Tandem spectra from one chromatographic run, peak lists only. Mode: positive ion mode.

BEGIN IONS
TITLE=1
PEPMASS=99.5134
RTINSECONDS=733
79.000 12
80.942 8
84.942 5
84.996 10
88.007 59
88.924 2
89.004 42
97.011 100
98.008 48
END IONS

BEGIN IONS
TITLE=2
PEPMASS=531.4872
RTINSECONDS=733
122.069 14
123.037 11
156.118 12
216.785 11
254.138 12
325.190 11
337.804 14
489.801 19
529.367 16
531.490 100
END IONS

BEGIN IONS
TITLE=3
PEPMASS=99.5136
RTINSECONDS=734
79.001 13
80.942 6
83.999 8
84.943 5
88.005 65
89.003 7
90.002 7
91.008 7
97.011 100
98.008 53
END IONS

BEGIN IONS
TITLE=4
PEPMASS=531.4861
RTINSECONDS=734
115.074 8
123.027 9
133.104 10
155.105 15
197.062 9
213.014 8
312.195 9
415.224 9
529.362 19
531.488 100
END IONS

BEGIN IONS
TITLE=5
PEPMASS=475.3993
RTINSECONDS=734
137.011 100
171.020 81
185.092 41
225.124 53
364.186 56
401.003 43
415.339 44
417.257 42
472.758 70
473.333 55
END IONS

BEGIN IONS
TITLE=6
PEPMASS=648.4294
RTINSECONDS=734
89.060 62
121.065 50
177.116 54
177.130 73
197.061 60
277.210 66
332.151 54
406.167 53
645.503 52
648.433 100
END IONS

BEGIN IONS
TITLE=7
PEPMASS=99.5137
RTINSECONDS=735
76.032 4
76.935 3
79.000 16
88.006 67
89.004 37
92.948 3
97.011 100
97.983 7
98.008 28
END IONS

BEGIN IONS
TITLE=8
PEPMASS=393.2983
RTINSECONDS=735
141.091 3
156.999 3
199.960 4
222.090 3
255.081 3
281.179 5
356.136 3
391.158 5
391.196 6
393.298 100
END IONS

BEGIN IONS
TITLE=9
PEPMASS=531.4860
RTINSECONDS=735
109.106 6
123.076 6
151.093 7
177.116 7
223.097 8
269.036 6
489.813 11
528.790 6
529.371 11
531.485 100
END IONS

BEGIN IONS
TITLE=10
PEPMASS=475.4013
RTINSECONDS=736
107.968 28
121.015 76
153.004 28
169.078 30
183.041 32
183.072 37
268.158 30
444.935 32
451.123 30
475.401 100
END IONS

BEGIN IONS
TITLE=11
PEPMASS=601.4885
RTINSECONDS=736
97.068 24
121.069 31
149.099 22
179.001 44
207.109 33
214.987 34
229.000 25
233.192 31
267.086 24
601.486 100
END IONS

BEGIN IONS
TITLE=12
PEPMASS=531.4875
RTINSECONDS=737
89.061 10
174.049 8
216.062 7
269.863 7
299.831 7
311.149 7
469.816 7
489.809 12
529.400 12
531.484 100
END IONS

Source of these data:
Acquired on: maXis 4G
Study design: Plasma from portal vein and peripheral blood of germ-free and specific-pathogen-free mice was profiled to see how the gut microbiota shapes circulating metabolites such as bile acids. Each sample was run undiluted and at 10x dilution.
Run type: blank
Study: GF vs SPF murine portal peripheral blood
